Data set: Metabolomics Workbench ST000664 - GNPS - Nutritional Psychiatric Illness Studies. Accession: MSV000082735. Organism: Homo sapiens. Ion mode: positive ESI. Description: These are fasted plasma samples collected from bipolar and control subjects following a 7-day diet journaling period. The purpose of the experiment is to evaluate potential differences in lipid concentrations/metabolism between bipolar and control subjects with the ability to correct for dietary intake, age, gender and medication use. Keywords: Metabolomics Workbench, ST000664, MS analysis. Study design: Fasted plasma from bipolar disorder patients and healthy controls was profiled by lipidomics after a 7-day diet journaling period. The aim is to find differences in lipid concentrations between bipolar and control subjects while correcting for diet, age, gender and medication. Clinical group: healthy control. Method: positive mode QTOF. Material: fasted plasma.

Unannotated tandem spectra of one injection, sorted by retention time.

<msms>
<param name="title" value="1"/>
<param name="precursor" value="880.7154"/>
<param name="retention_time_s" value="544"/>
<mz>184.0731 217.0179 686.6412 880.7120</mz>
<abundance>10 1 12 100</abundance>
</msms>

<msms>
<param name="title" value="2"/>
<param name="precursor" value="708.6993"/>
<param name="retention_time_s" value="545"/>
<mz>59.0623 264.2683 385.3441 407.3142 409.3264 411.3464 435.3496 437.3589 463.3764 521.4572 549.4872 575.5054 603.5402 614.6273 632.6299 649.5668 650.6459 674.6403 706.4177 708.6974</mz>
<abundance>12 1 1 1 1 1 4 2 1 1 12 1 1 1 3 1 1 1 1 100</abundance>
</msms>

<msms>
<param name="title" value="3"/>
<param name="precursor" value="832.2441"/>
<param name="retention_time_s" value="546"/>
<mz>147.0652 184.0751 221.0859 266.9955 267.0087 281.0530 295.0978 326.9676 341.0140 355.0692 411.0550 415.0322 429.0949 503.0995 574.4803 577.1022 577.1235 599.5087 600.4901 600.5135 601.5112 649.5188 772.6044 773.4943 773.5184 832.2386</mz>
<abundance>1 3 3 1 1 8 1 1 3 24 1 3 5 5 1 1 1 1 2 2 1 2 1 2 2 100</abundance>
</msms>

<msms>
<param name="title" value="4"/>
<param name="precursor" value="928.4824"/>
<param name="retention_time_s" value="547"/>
<mz>59.0633 184.0772 577.5016 745.6479 817.5409 835.5503 843.3892 843.4065 843.4348 861.4204 863.5541 863.6068 866.5956 868.6223 868.6534 869.6278 869.6837 870.3884 870.4120 870.4501 870.4867 870.6914 871.4094 893.6197 893.7208 901.4562 925.7396 928.4787</mz>
<abundance>4 1 1 2 1 1 1 1 1 1 1 1 1 1 1 6 1 1 3 2 1 3 1 1 1 12 1 100</abundance>
</msms>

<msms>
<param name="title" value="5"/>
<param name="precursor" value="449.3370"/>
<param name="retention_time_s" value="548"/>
<mz>59.0623 116.9655 195.0324 195.0450 254.9956 326.8972 449.3353</mz>
<abundance>88 9 12 6 5 10 100</abundance>
</msms>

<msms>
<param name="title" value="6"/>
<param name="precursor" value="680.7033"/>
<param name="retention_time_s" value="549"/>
<mz>59.0617 175.1451 277.2156 284.2876 313.2817 365.3231 367.3271 369.3526 383.3222 439.2025 495.2629 551.3298 607.3854 621.0325 622.6222 622.6433 634.6414 635.6495 645.5278 645.5536 645.5767 662.5838 662.6575 662.6724 663.4533 663.5523 663.5778 680.6987</mz>
<abundance>12 1 1 1 1 1 2 26 3 3 8 13 12 3 1 2 5 3 1 4 3 1 3 3 39 2 1 100</abundance>
</msms>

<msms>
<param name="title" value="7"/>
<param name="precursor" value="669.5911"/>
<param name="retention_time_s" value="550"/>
<mz>59.0627 195.0370 217.0172 269.2979 279.0884 283.2642 369.3487 370.3515 606.6501 611.4933 634.5702 651.6717 652.5990 669.5873</mz>
<abundance>12 2 3 1 3 1 2 1 3 1 4 10 3 100</abundance>
</msms>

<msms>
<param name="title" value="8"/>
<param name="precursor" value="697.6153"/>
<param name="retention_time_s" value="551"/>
<mz>59.0620 184.0691 195.0362 264.2610 293.2113 311.2107 363.3073 368.3958 369.3517 370.3554 381.3277 382.3461 397.3302 495.4454 496.4501 538.4944 580.5267 580.5505 581.5402 582.5331 582.5590 634.6512 652.6364 652.6669 662.6151 679.6879 680.5573 680.5915</mz>
<abundance>69 5 6 5 8 6 12 7 48 75 7 9 9 19 23 6 10 11 7 71 23 23 19 100 7 19 7 7</abundance>
</msms>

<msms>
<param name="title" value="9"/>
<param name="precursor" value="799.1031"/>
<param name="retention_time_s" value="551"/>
<mz>184.0720 217.0177 262.2509 393.0400 411.0459 500.4791 587.0558 597.4942 598.4948 605.0760 780.7161 781.1004 799.1021</mz>
<abundance>1 54 2 3 100 2 5 1 1 29 8 1 17</abundance>
</msms>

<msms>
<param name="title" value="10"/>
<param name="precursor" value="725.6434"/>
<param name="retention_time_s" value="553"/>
<mz>59.0620 60.0641 146.9799 325.3037 498.2477 523.4524 542.4963 579.5374 666.4767 666.5118 690.4781 725.6367</mz>
<abundance>24 1 1 1 1 1 3 1 4 1 1 100</abundance>
</msms>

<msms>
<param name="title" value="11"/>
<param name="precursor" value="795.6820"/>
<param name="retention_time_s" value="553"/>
<mz>59.0636 184.0737 550.5019 576.5151 612.5584 654.5510 733.5311 736.5598 737.5348 778.6615 780.5559 795.6762</mz>
<abundance>8 6 2 1 1 1 1 5 5 3 2 100</abundance>
</msms>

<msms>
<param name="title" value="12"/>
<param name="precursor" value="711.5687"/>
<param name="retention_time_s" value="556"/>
<mz>99.0790 265.2535 266.2604 325.2121 343.2249 410.3295 410.3421 411.3470 412.3506 437.3608 438.3675 439.3794 440.3657 440.3901 466.4010 467.4044 494.4227 496.4346 496.4528 521.4664 522.4625 524.4791 549.4695 550.4890 577.5115 578.5237 709.2746 711.5646</mz>
<abundance>1 1 1 1 6 1 2 14 16 22 30 3 1 1 5 2 2 4 1 1 1 1 3 7 4 36 2 100</abundance>
</msms>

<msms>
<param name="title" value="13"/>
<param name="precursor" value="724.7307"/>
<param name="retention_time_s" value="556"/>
<mz>59.0621 121.1031 159.1210 339.2876 369.3524 425.3709 522.4545 523.4556 523.4905 551.4883 564.5120 609.5906 619.5445 664.6433 664.6634 665.6523 707.5092 707.6705</mz>
<abundance>100 13 15 16 28 30 13 30 27 21 28 14 15 79 15 11 23 23</abundance>
</msms>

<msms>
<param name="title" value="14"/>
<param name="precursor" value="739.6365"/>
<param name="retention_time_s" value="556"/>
<mz>59.0635 80.9488 80.9527 370.3431 440.3871 465.3736 520.4214 521.4355 522.4786 549.4752 550.4907 578.4952 578.5240 679.6119 680.5905 680.6174 681.5818 681.6220 681.6476 704.5762 722.5765 737.3043</mz>
<abundance>9 2 2 2 2 2 6 6 3 3 1 3 4 7 12 100 3 25 6 7 5 3</abundance>
</msms>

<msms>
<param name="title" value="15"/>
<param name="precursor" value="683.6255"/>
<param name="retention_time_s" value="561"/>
<mz>135.1181 175.1511 216.1812 219.2170 279.2310 280.2271 367.3318 368.3419 369.3515 370.3566 648.5808 666.5930 681.4306 683.6316</mz>
<abundance>1 1 1 1 1 1 3 4 15 23 9 1 1 100</abundance>
</msms>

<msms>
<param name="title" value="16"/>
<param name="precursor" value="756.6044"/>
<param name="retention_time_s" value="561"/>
<mz>100.1126 184.0726 337.2446 355.2527 397.2832 397.3071 416.3097 633.5305 696.5903 714.6189 754.1874 756.6065</mz>
<abundance>1 2 15 5 1 1 2 1 30 2 1 100</abundance>
</msms>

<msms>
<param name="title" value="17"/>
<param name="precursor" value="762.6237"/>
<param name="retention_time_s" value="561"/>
<mz>184.0726 263.2382 343.2549 463.3791 465.3935 467.4103 489.3953 491.4113 493.4211 517.4259 519.4406 521.4640 545.4568 547.4717 573.4888 575.5065 579.5267 601.5220 680.6216 702.6008 727.6337 745.6411</mz>
<abundance>6 1 2 11 37 7 5 23 4 13 11 2 15 16 16 6 2 11 100 7 2 7</abundance>
</msms>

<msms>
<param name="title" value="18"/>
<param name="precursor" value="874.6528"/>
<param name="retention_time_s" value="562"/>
<mz>59.0616 195.0363 217.0174 575.4994 577.5078 601.5111 680.6204 857.7180 871.8664 874.6502</mz>
<abundance>1 1 49 2 1 1 100 1 1 90</abundance>
</msms>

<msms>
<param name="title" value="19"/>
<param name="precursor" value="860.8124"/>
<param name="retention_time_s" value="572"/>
<mz>59.0621 184.0695 195.0340 313.2728 523.4727 547.4742 548.4727 549.4810 550.4917 551.4966 561.4464 563.4747 573.4662 573.4827 575.5044 576.5038 577.5077 587.4681 589.5023 599.4926 600.5133 601.5152 603.5228 777.5617 800.4285 825.7051 843.6953 860.8116</mz>
<abundance>6 4 10 3 3 17 21 40 30 25 3 4 3 5 16 8 11 5 2 3 5 13 7 2 4 4 26 100</abundance>
</msms>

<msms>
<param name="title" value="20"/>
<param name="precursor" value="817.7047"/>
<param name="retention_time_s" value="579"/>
<mz>59.0620 184.0718 185.0760 494.4330 496.4453 518.4240 519.4396 520.4442 523.4764 545.4551 546.4565 548.4696 549.4861 550.4813 573.4840 574.4891 575.5079 576.5125 577.5190 578.5287 600.5082 759.5720 800.6811 800.7357 815.0754 817.7057</mz>
<abundance>3 3 1 1 1 1 7 14 1 7 14 1 1 1 4 12 1 2 1 1 1 6 5 1 1 100</abundance>
</msms>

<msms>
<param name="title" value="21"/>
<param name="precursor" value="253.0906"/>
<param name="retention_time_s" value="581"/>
<mz>59.0626 88.9370 114.9528 116.9678 134.9785 152.9872 192.9994 195.0357 253.0883</mz>
<abundance>45 3 3 72 6 3 1 100 11</abundance>
</msms>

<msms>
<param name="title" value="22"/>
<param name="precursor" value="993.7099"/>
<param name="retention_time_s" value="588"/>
<mz>116.9682 134.9740 195.0357 337.2690 411.0385 646.4205 647.5079 648.5109 695.4919 696.5012 696.5316 799.6830 821.6633 843.7242 848.6765 850.6774 850.7077 859.7176 872.6979 873.6865 911.7264 958.7226 976.7313</mz>
<abundance>4 3 100 4 2 4 28 60 6 4 3 2 4 2 5 3 2 2 2 2 3 2 7</abundance>
</msms>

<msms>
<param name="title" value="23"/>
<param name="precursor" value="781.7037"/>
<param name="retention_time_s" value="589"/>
<mz>59.0627 184.0736 467.4142 481.4292 493.4272 495.4446 506.4293 508.4302 521.4527 523.4602 549.4948 576.5046 577.5146 578.5205 579.5294 580.5237 598.4834 598.5519 722.4783 746.6165 781.7015</mz>
<abundance>14 1 1 1 2 2 1 1 3 1 1 1 1 1 1 2 2 1 2 2 100</abundance>
</msms>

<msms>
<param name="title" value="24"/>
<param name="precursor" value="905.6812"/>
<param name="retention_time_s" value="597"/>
<mz>519.4419 521.4562 545.4568 547.4725 573.4858 575.5038 601.5159 823.6779 887.8089 905.6805</mz>
<abundance>3 5 3 5 5 4 4 100 1 37</abundance>
</msms>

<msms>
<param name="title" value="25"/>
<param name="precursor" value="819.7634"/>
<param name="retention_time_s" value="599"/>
<mz>261.2220 263.2369 264.2403 285.2429 313.2746 519.4406 520.4443 521.4559 522.4588 523.4711 524.4748 545.4559 546.4598 547.4713 548.4745 549.4859 550.4908 573.4871 574.4902 575.5026 576.5062 578.5204 601.5183 602.5220 604.5380 784.6890 802.6996 817.0894</mz>
<abundance>3 4 2 2 2 23 38 69 100 19 32 41 75 45 80 7 14 42 89 22 51 3 12 36 4 10 36 6</abundance>
</msms>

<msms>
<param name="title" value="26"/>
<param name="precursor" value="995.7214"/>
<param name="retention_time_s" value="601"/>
<mz>116.9682 195.0362 337.2745 647.5075 648.5077 649.5186 650.5225 674.5247 695.5078 696.5128 698.5165 849.6868 875.7125 900.7012 978.7633</mz>
<abundance>5 100 2 7 13 17 33 2 2 3 2 3 2 1 9</abundance>
</msms>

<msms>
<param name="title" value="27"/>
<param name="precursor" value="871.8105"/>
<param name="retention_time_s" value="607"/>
<mz>243.2111 261.2219 262.2252 263.2374 313.2743 337.2753 524.4615 548.4729 549.4877 550.4910 571.4727 572.4758 573.4873 574.4902 575.5025 576.5057 577.5192 578.5213 597.4880 598.4911 599.5041 600.5062 601.5167 602.5222 626.5215 836.7200 854.7299 868.9568</mz>
<abundance>5 12 7 5 7 6 5 6 16 25 17 31 66 96 67 100 7 12 53 93 30 59 6 12 9 19 98 7</abundance>
</msms>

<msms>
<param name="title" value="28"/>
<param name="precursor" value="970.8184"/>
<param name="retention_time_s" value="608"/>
<mz>203.1797 269.2298 287.2390 293.2277 311.2357 339.2895 623.5016 625.5190 627.5394 647.5062 649.5197 651.5284 671.5039 697.5185 953.7604</mz>
<abundance>5 3 4 3 5 11 29 100 3 5 68 6 18 8 25</abundance>
</msms>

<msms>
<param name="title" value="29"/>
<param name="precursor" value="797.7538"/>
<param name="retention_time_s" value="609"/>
<mz>240.2402 495.4376 496.4485 497.4482 498.4485 521.4595 522.4595 523.4645 524.4692 525.4813 526.4824 549.4752 549.4953 550.4923 551.4966 552.4985 553.5129 554.5099 577.5099 578.5254 579.5276 580.5292 608.5776 780.7103 795.1779</mz>
<abundance>2 8 26 44 26 11 51 100 97 40 35 3 4 32 75 73 9 9 2 10 30 31 3 7 4</abundance>
</msms>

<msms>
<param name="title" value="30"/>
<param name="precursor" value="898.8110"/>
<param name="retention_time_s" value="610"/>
<mz>287.2390 288.2416 337.2732 339.2877 340.2921 549.4835 550.4897 551.4924 574.4946 575.5002 576.5080 577.5102 597.4872 598.4924 599.4983 600.5072 601.5122 602.5234 603.5271 623.5006 624.5054 625.5120 626.5233 627.5258 653.5409 863.7435 881.7527 895.8880</mz>
<abundance>5 4 4 4 4 4 8 7 7 29 61 63 10 34 54 57 73 33 39 4 18 29 14 19 4 9 100 4</abundance>
</msms>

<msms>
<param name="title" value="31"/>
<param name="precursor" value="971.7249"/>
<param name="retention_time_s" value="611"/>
<mz>116.9684 195.0361 311.2362 313.2563 314.2628 339.2903 623.5047 624.5050 625.5190 626.5216 649.5229 650.5237 652.5375 672.5171 674.5281 697.5221 698.5178 851.6971 889.7253 911.7156 954.7644 971.7194</mz>
<abundance>5 100 6 4 5 6 41 68 49 80 11 25 5 7 5 7 19 4 5 4 31 31</abundance>
</msms>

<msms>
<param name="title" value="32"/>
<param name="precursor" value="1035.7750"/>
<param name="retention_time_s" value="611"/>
<mz>116.9695 195.0355 205.1739 207.0704 233.0808 259.0712 574.4750 799.6806 825.6890 841.6569 841.6888 847.7372 847.7619 849.7726 851.7010 851.7300 853.7185 853.7515 877.7092 901.7490 929.7417 931.7115 953.7093 953.7515 977.7656 1018.7318 1035.7620</mz>
<abundance>5 100 1 1 1 3 1 10 9 7 5 5 4 3 2 2 3 1 16 6 2 4 2 7 2 2 69</abundance>
</msms>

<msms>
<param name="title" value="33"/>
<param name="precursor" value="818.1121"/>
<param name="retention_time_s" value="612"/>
<mz>184.0730 185.0784 185.0901 252.2724 281.0492 313.2710 518.5282 519.4326 519.4800 520.5356 521.4535 523.4686 545.4562 547.4661 551.5059 551.5304 573.4781 573.4935 575.5111 577.5120 601.5042 601.5302 759.5633 760.5865 782.6954 800.5803 800.7598 800.7847</mz>
<abundance>57 15 6 13 9 11 100 48 9 18 81 32 89 61 61 6 18 35 63 24 9 13 42 49 7 36 12 77</abundance>
</msms>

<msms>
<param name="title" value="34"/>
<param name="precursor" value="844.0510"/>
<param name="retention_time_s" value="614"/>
<mz>184.0736 185.0793 233.1935 287.2379 313.2844 509.4599 523.4614 523.4937 537.4645 537.4891 544.5453 545.4777 546.4588 547.4708 571.4700 573.4686 573.4905 575.5219</mz>
<abundance>36 13 20 22 23 67 23 23 23 38 8 8 58 100 86 16 47 32</abundance>
</msms>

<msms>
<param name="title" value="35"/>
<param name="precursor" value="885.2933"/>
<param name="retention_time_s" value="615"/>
<mz>263.2388 313.2784 337.2752 563.5066 564.5115 573.4888 575.5023 576.5137 577.0773 577.5162 580.8284 581.8370 585.4825 587.5073 588.5134 589.5170 599.5016 601.5184 612.8873 613.8911 625.5179 855.7468 866.8260 867.7396 867.8318 868.7467 872.7769 885.2865</mz>
<abundance>10 8 9 19 8 34 47 8 10 20 41 25 12 17 8 12 53 36 23 15 7 21 20 7 7 8 9 100</abundance>
</msms>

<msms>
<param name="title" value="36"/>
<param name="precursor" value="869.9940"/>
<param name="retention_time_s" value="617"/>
<mz>261.2249 264.2624 523.4767 524.4716 549.4832 550.4954 551.5031 552.5095 553.5183 570.4795 570.5502 571.4666 572.5089 573.4835 573.5086 574.4849 575.4709 575.5098 589.6054 595.4870 597.4869 598.4595 598.5872 599.5009 811.5892 853.7023 853.7543 855.7401</mz>
<abundance>25 13 100 38 94 22 10 15 15 10 10 20 40 62 15 25 15 25 10 25 92 10 20 66 74 24 30 79</abundance>
</msms>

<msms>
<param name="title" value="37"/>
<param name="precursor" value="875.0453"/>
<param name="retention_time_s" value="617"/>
<mz>261.2222 262.2249 263.2362 264.2409 265.2482 313.2731 314.2767 337.2740 338.2773 339.2880 550.4903 551.4940 573.4869 574.4913 575.4977 576.5052 577.5086 578.5210 579.5248 599.5031 600.5067 601.5099 602.5225 603.5253 605.5415 839.7393 857.7488 871.9606</mz>
<abundance>4 3 5 4 2 3 3 2 2 2 3 3 14 42 73 96 100 29 30 25 80 94 25 31 2 12 81 6</abundance>
</msms>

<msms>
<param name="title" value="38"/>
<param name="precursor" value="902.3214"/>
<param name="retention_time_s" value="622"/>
<mz>288.2440 314.2802 575.5093 577.5118 578.5148 579.5312 580.5311 596.8574 597.8625 598.8612 600.5055 601.5079 602.5172 603.5151 603.5374 604.5308 605.5302 606.5474 612.8870 613.8914 626.5246 627.5222 628.5299 630.5388 884.7769 885.7507 885.7764 902.3250</mz>
<abundance>2 2 2 8 10 18 12 5 59 2 6 10 11 3 5 8 2 3 3 32 3 6 7 2 12 4 2 100</abundance>
</msms>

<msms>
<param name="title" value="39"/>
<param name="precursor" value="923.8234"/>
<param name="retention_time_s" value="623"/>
<mz>265.2525 293.2264 294.2311 311.2387 312.2421 313.2739 314.2771 339.2900 340.2940 575.5035 576.5070 577.5197 578.5232 601.5161 602.5225 604.5334 622.5011 623.5046 624.5064 625.5179 626.5206 649.5168 650.5215 888.7529 905.8475 906.7631 920.8304</mz>
<abundance>2 4 2 6 4 5 2 3 2 12 20 60 100 4 7 1 2 12 30 2 5 14 36 2 2 31 3</abundance>
</msms>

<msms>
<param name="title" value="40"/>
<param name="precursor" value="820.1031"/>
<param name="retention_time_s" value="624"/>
<mz>184.0744 239.2399 520.5342 521.4471 523.4695 546.5660 547.4786 548.4632 549.4911 575.5012 577.5161 603.5493</mz>
<abundance>17 8 12 31 59 16 91 12 100 73 28 8</abundance>
</msms>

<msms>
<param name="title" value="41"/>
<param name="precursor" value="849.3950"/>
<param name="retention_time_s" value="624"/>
<mz>237.2210 239.2372 263.2376 265.2535 313.2743 547.4708 548.4734 549.4868 550.4907 551.5030 552.5066 575.5016 576.5060 577.5178 578.5214 603.5346 604.5384 831.7403 832.7457 847.0468</mz>
<abundance>1 3 2 2 3 1 1 74 51 42 33 100 65 50 39 15 15 2 5 2</abundance>
</msms>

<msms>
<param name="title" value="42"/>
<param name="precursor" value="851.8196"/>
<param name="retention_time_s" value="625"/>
<mz>239.2363 240.2420 264.2399 265.2515 313.2722 314.2761 549.4871 550.4919 551.4954 552.5006 553.5110 554.5121 575.5018 576.5074 577.5109 578.5151 579.5248 580.5283 604.5366 605.5411 606.5444 816.7417 834.7501 849.0318</mz>
<abundance>2 1 1 2 1 1 11 39 68 64 35 23 13 54 99 100 38 32 5 13 12 2 7 2</abundance>
</msms>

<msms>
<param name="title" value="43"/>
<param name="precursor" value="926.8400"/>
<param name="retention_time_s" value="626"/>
<mz>203.1790 269.2274 270.2289 287.2369 288.2415 313.2593 339.2898 340.2929 576.5067 577.5149 578.5225 579.5256 601.5206 602.5225 603.5319 604.5382 605.5410 624.5096 625.5176 626.5220 627.5250 628.5373 629.5433 651.5359 652.5385 653.5414 891.7747 909.7777</mz>
<abundance>6 7 5 9 8 5 10 10 11 17 24 21 5 9 41 96 94 9 26 59 72 17 20 5 26 37 7 100</abundance>
</msms>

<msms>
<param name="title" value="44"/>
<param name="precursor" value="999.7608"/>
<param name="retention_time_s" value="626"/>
<mz>100.1120 116.9686 142.1228 143.1172 195.0358 575.5236 576.5093 578.5103 601.5312 651.5375 652.5304 653.5288 653.5704 654.5615 699.5596 841.6760 849.7578 853.7292 879.7259 879.7672 939.7495 982.6946 999.7595</mz>
<abundance>3 4 2 3 100 1 1 2 6 2 2 1 2 3 1 1 2 1 9 2 19 2 79</abundance>
</msms>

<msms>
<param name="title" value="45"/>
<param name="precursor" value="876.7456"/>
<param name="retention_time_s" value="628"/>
<mz>239.2372 240.2410 245.2261 246.2297 263.2374 264.2407 265.2509 266.2561 313.2738 314.2775 339.2890 340.2926 551.4979 574.4878 575.5029 576.5057 577.5099 578.5206 579.5238 601.5190 602.5217 603.5245 604.5385 605.5408 841.7547 858.7630 859.7656 873.9758</mz>
<abundance>2 1 2 1 5 4 4 2 2 2 2 2 1 2 43 92 100 85 82 38 95 99 13 15 6 2 37 6</abundance>
</msms>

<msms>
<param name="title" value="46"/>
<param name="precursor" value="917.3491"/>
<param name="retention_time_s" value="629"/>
<mz>59.0624 610.8968 611.8792 612.8842 613.8913 614.8951 914.3972 917.3431</mz>
<abundance>1 2 14 100 71 9 2 91</abundance>
</msms>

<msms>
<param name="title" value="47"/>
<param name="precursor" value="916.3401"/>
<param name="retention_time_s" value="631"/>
<mz>59.0627 610.8717 611.8790 612.8863 613.8922 614.8937 913.3965 916.3391</mz>
<abundance>3 8 69 64 27 3 1 100</abundance>
</msms>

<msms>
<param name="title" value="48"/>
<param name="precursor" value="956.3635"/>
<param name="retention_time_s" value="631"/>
<mz>59.0621 100.1131 575.5082 576.5080 577.5162 602.5164 603.5281 610.8772 611.8746 612.8892 613.8979 614.8959 651.5244 699.5355 761.5703 762.5796 896.6953 938.8879 956.3619</mz>
<abundance>6 6 1 1 1 1 1 1 6 7 2 1 1 1 1 2 1 1 100</abundance>
</msms>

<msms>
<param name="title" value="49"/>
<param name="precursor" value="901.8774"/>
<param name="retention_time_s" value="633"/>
<mz>263.2384 265.2534 289.2545 290.2567 313.2756 339.2907 340.2938 551.5043 552.5074 575.5039 576.5078 577.5203 578.5234 599.5045 600.5084 601.5194 602.5221 603.5355 604.5377 605.5519 606.5535 627.5356 628.5394 630.5539 866.7676 883.8661 884.7791 898.9062</mz>
<abundance>4 4 4 2 3 6 4 5 9 7 11 25 41 17 32 73 100 56 79 6 11 23 50 4 12 3 67 7</abundance>
</msms>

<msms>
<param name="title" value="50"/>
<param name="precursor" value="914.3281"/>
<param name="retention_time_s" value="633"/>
<mz>264.2682 587.5115 589.5222 591.5327 592.5378 593.5425 601.5215 603.5326 608.8618 609.8687 610.8740 611.8796 612.8857 613.8929 614.8959 615.5349 617.5518 627.5364 629.5488 632.6356 634.6490 895.8705 896.7725 896.8815 897.7651 897.7999 905.7582 914.3300</mz>
<abundance>1 1 1 2 2 1 4 1 3 31 35 27 14 5 1 6 5 2 1 1 1 3 1 1 1 2 1 100</abundance>
</msms>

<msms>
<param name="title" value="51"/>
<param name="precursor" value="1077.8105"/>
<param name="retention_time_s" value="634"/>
<mz>116.9684 134.9803 184.0746 195.0366 882.7499 883.7620 1077.8065</mz>
<abundance>4 1 1 100 1 5 96</abundance>
</msms>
